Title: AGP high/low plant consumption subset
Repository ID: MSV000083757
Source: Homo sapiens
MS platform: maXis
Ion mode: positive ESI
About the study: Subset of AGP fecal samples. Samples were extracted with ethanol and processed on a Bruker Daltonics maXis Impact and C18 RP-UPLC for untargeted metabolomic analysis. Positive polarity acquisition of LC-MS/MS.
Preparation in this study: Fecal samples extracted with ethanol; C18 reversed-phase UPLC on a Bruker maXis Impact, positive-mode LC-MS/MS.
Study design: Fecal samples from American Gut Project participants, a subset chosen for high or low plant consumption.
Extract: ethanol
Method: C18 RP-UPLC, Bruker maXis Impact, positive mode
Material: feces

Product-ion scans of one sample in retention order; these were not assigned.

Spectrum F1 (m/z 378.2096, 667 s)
  155.0154;9
  164.8936;8
  165.9667;12
  179.0502;17
  187.0001;16
  189.0076;9
  241.2498;11
  293.1377;8
  311.3381;9
  314.1430;8
  330.3651;8
  331.1378;15
  332.8598;18
  335.1663;55
  337.1610;10
  338.1835;13
  351.1543;13
  353.1902;14
  355.1888;100
  356.1952;33
  357.1913;12
  363.8239;8

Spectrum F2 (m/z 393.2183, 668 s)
  140.9977;9
  172.9854;9
  183.0111;12
  189.0233;9
  205.9999;10
  269.0799;10
  277.1133;16
  300.8187;11
  307.1244;8
  309.1514;14
  325.1449;11
  326.1511;9
  327.1702;19
  329.1792;29
  335.1760;8
  347.1889;100
  348.1876;22
  349.1979;9
  364.6981;9
  365.1924;10
  371.2071;12
  372.0399;8

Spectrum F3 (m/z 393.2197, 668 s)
  119.0872;19
  128.9941;18
  140.9957;22
  146.0051;19
  149.0245;29
  151.0220;17
  179.8754;19
  256.8875;23
  307.1348;25
  307.1545;30
  327.1599;41
  329.1817;47
  341.3976;18
  347.1877;100
  350.1851;21
  354.1607;18
  363.2065;26
  365.2068;19
  367.2118;18
  371.1859;21
  389.0490;23
  390.7903;17

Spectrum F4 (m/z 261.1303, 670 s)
  143.0439;6
  158.9849;11
  164.9835;8
  175.0055;6
  175.0759;8
  183.1857;10
  191.0068;7
  195.9679;9
  201.0663;6
  204.9452;9
  211.0414;7
  214.9224;6
  216.8744;6
  227.8938;6
  229.0248;7
  230.8526;8
  238.9988;8
  247.9369;6
  254.8963;16
  256.9068;6
  259.1197;7
  261.1301;100

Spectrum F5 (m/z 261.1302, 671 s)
  84.9587;76
  85.0095;54
  107.0466;100
  108.9538;57
  131.0867;93
  133.0206;67
  144.9839;65
  148.9776;67
  152.1080;63
  169.9998;85
  173.0185;65
  177.9560;87
  180.8837;78
  186.0018;70
  192.9802;100
  206.0209;89
  219.0063;65
  219.0293;74
  236.8452;78
  238.0078;72
  249.1115;74
  255.9186;65

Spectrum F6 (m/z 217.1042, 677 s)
  78.9853;14
  86.0976;5
  89.0578;11
  99.0454;10
  109.0984;10
  110.9105;18
  113.9678;13
  130.0667;7
  152.9349;6
  155.9940;15
  171.9198;8
  174.9511;11
  175.9684;4
  182.1164;12
  184.9491;12
  185.0220;9
  194.0948;12
  203.1142;8
  206.0089;10
  207.1342;11
  217.1048;100

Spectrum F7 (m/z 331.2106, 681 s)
  75.0216;6
  124.0809;8
  128.0769;8
  128.8725;8
  131.0012;10
  131.9683;11
  133.0830;7
  162.8463;7
  208.8695;8
  226.8919;23
  227.1998;17
  238.9677;10
  239.2083;6
  245.9049;6
  282.8907;7
  288.9371;7
  294.0616;6
  306.8965;7
  307.1670;7
  321.9309;8
  329.2439;6
  331.2070;100

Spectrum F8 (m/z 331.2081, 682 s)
  91.0601;9
  115.0754;9
  116.9645;12
  129.0710;10
  155.9735;8
  161.0278;9
  187.0124;13
  188.9453;9
  190.8830;9
  192.1835;8
  200.8782;9
  204.8919;9
  208.8793;20
  226.8875;18
  235.0658;9
  242.8272;10
  249.2502;8
  263.1137;12
  265.7951;11
  286.0309;13
  329.2195;8
  331.2073;100

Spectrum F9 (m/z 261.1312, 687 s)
  102.9443;10
  122.1046;10
  148.0054;11
  156.9944;11
  166.9234;8
  166.9966;13
  172.9970;9
  174.9755;9
  187.9203;15
  210.0224;11
  218.1894;9
  219.9643;6
  245.9489;9
  261.1312;100

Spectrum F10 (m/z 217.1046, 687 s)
  87.0425;11
  150.9790;7
  155.9769;9
  170.0111;5
  174.9539;12
  194.9588;9
  217.1042;100

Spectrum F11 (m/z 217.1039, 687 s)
  107.0555;10
  153.0155;10
  166.9028;11
  215.0986;12
  217.1068;100

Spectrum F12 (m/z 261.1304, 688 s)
  146.9698;11
  153.0607;7
  160.1270;5
  216.1189;7
  219.0818;9
  249.9017;12
  255.9809;9
  258.3047;3
  259.1115;9
  259.2159;9
  261.1300;100

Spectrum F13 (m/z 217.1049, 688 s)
  84.0796;8
  123.0229;9
  133.9269;7
  142.0828;7
  147.0467;10
  151.9346;10
  181.1491;10
  187.8956;7
  189.9258;5
  198.1142;11
  217.1041;100

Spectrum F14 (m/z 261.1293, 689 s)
  145.0461;5
  166.9821;3
  192.1032;5
  211.0739;4
  219.9841;3
  246.0630;3
  259.1007;3
  259.2347;5
  261.1307;100

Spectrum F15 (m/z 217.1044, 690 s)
  83.0848;10
  99.0445;11
  100.0750;10
  129.0658;9
  134.9317;10
  151.9400;30
  173.1039;12
  192.9615;8
  197.9814;10
  217.1040;100

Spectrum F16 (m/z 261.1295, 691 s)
  86.0568;70
  87.0409;41
  110.9654;100
  198.9993;45
  226.8889;64
  229.1573;46
  236.9896;41
  254.8868;63

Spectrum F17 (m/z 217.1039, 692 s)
  79.0556;15
  85.0248;13
  148.1059;13
  174.0980;7
  176.0869;15
  184.9575;13
  217.1053;100

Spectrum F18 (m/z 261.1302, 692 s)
  192.8843;12
  199.1928;11
  207.0689;19
  259.1361;13
  261.1317;100

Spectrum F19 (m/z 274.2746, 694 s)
  83.0830;7
  88.0698;8
  107.0903;7
  140.0601;9
  193.1512;8
  214.1716;4
  219.0826;13
  230.9090;7
  233.1189;9
  250.0129;5
  255.2505;9
  256.2680;8
  274.2752;100

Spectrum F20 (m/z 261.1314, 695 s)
  155.1186;17
  198.1852;11
  208.8783;12
  218.8712;11
  226.8959;16
  237.9911;17
  242.0554;12
  261.1302;100

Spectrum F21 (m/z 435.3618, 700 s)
  80.9743;10
  98.9832;100
  116.9941;29
  131.0677;5
  144.0936;5
  154.1181;9
  194.1169;5
  200.1458;6
  231.0160;4
  235.1207;9
  283.1572;7
  319.8661;5
  350.7693;6
  363.3402;7
  373.0360;8
  373.7681;6
  376.2655;5
  377.2556;10
  378.2194;5
  433.1875;6
  433.2380;5
  433.2940;6

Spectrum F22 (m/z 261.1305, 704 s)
  177.1700;10
  204.0824;7
  224.8752;8
  226.8948;15
  236.8686;7
  254.8795;8
  261.1284;100

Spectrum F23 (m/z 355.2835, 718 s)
  91.9501;6
  99.0607;10
  109.0880;10
  109.1010;11
  124.9987;12
  147.0858;7
  184.0764;8
  185.0766;10
  219.1240;13
  223.0949;10
  233.9165;9
  245.1902;10
  263.2426;12
  286.1205;6
  293.1368;8
  298.9188;11
  328.0703;13
  336.2968;12
  349.8333;7
  353.3310;8
  355.2819;100

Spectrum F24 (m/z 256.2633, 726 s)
  107.0711;7
  129.0328;3
  177.1474;5
  195.1340;4
  203.8872;7
  229.9875;3
  239.2229;3
  254.1529;4
  256.2641;100

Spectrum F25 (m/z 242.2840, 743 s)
  81.0676;9
  123.1169;9
  132.9682;10
  137.9633;7
  142.9686;8
  146.9595;8
  149.0963;9
  153.0556;9
  155.9733;8
  167.0779;9
  192.9079;5
  194.9126;8
  197.1620;10
  198.9633;4
  208.8884;8
  224.1347;9
  227.0172;10
  242.2853;100

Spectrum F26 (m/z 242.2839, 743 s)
  209.1472;3
  223.8664;6
  226.1328;3
  236.8709;7
  242.2850;100

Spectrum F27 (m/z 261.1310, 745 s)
  113.9649;4
  134.1004;7
  142.9837;3
  166.0914;8
  168.1236;5
  168.9262;7
  183.1351;5
  190.8736;6
  192.8845;5
  197.9339;6
  199.1722;6
  209.8899;5
  226.8721;5
  226.8938;4
  236.8797;5
  241.2660;3
  261.1332;100

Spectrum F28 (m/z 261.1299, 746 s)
  86.0979;5
  90.9755;9
  173.1542;6
  183.9809;7
  209.8944;9
  215.9023;3
  226.8858;6
  231.8922;10
  246.9084;7
  261.1305;100

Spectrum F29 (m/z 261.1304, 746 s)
  93.0668;83
  119.0864;50
  176.8937;57
  183.1750;40
  186.8742;50
  190.8679;100
  207.8678;57
  218.8609;43
  234.1787;79
  236.8799;57
  244.1681;76

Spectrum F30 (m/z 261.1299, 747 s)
  90.9441;10
  196.9236;12
  198.1837;9
  209.8822;13
  210.9100;17
  244.9819;7
  249.9101;8
  259.1120;12
  261.1311;100

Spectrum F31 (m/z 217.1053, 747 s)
  143.8845;5
  151.9359;7
  174.9037;6
  181.1134;9
  181.9587;7
  199.0839;10
  210.9254;10
  217.1037;100

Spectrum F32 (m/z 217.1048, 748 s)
  85.1009;9
  118.0525;11
  123.1148;8
  152.9579;12
  209.1440;8
  210.9211;8
  217.1075;100

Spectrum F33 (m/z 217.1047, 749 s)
  170.9605;12
  192.9685;10
  193.9646;8
  202.8956;12
  217.1052;100

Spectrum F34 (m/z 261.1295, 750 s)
  117.0717;11
  151.9931;5
  161.1336;13
  166.9806;4
  171.9831;12
  191.0162;16
  194.8995;8
  195.8688;7
  199.1668;12
  222.1216;9
  231.9011;10
  237.9540;9
  259.1216;30
  261.1314;100

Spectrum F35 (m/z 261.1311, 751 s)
  96.0883;8
  147.9113;6
  152.0395;7
  158.0704;7
  168.9301;7
  204.9441;8
  209.8832;6
  212.8810;7
  221.8963;5
  231.8949;10
  238.9526;5
  239.9399;7
  246.9061;4
  249.9291;7
  261.1317;100

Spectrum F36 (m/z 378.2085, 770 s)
  142.9796;15
  189.9803;14
  201.0379;18
  236.8976;16
  252.8747;14
  255.0644;31
  276.1069;14
  283.0596;18
  294.1452;18
  314.8376;15
  333.1401;18
  334.8548;14
  335.1462;21
  336.1735;28
  337.1796;15
  339.1826;24
  353.1840;20
  355.1964;100
  356.2024;18
  358.6849;15
  361.8066;14
  375.2130;17

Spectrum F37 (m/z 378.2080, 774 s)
  133.9832;28
  148.9913;30
  155.0180;25
  175.9759;20
  180.9895;20
  202.9974;32
  214.0363;26
  227.1949;26
  235.9925;21
  237.0347;20
  238.0521;26
  263.0720;22
  278.0998;23
  296.0731;30
  296.1033;27
  310.3285;21
  334.1570;20
  335.1705;75
  337.1801;24
  353.1783;43
  355.1967;100
  356.1894;52

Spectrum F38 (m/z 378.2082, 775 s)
  107.8626;8
  140.9973;12
  151.0194;9
  159.0002;7
  161.9676;8
  187.0284;8
  193.0660;10
  209.0793;8
  310.3549;8
  313.2117;9
  329.8321;9
  332.8321;14
  333.1477;8
  333.1715;10
  335.1683;49
  337.1857;10
  337.2091;8
  347.7633;8
  353.1853;11
  355.1906;100
  356.2004;31
  359.3720;8

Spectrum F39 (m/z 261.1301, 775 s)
  102.0200;9
  105.0871;8
  132.9603;10
  146.0501;15
  158.9064;11
  164.9822;9
  178.9878;8
  180.9552;15
  195.9519;12
  197.0811;10
  208.9220;15
  209.1116;10
  226.8911;10
  231.8988;9
  237.9467;27
  238.9971;14
  250.9011;11
  253.1554;11
  254.9322;10
  255.9197;9
  257.2947;17
  261.1262;100

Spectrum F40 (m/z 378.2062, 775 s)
  89.0579;11
  107.0689;14
  133.9629;12
  157.0114;12
  165.1637;11
  169.0093;12
  180.0294;11
  197.1226;12
  202.8991;13
  211.0832;11
  314.8127;11
  331.2134;13
  333.1683;14
  335.1705;34
  336.1710;16
  339.1873;24
  339.8888;11
  343.3787;13
  353.1740;18
  354.8368;16
  355.1909;100
  356.1759;18

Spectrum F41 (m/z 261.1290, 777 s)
  81.0309;9
  90.9417;10
  121.0656;14
  128.9775;12
  159.9804;11
  173.9861;8
  178.9857;17
  186.9333;11
  187.9193;13
  190.9505;16
  195.9576;8
  196.9654;13
  214.9305;30
  231.9129;14
  236.8442;13
  236.8761;8
  237.9449;20
  238.0074;6
  251.1117;13
  254.9512;13
  261.1287;100

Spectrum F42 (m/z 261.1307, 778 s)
  168.9290;7
  196.9174;11
  202.0393;15
  202.8570;12
  214.9297;25
  228.9927;10
  237.9431;24
  247.9101;14
  259.1169;8
  261.1304;100

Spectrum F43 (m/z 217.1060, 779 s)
  83.0839;6
  83.9310;9
  99.1114;7
  100.0243;6
  100.9409;10
  131.0788;10
  131.9715;14
  151.9361;6
  154.9896;8
  155.0701;9
  159.1229;9
  174.9385;11
  174.9569;5
  177.0866;5
  178.9886;7
  180.0088;5
  194.0289;8
  217.1050;100
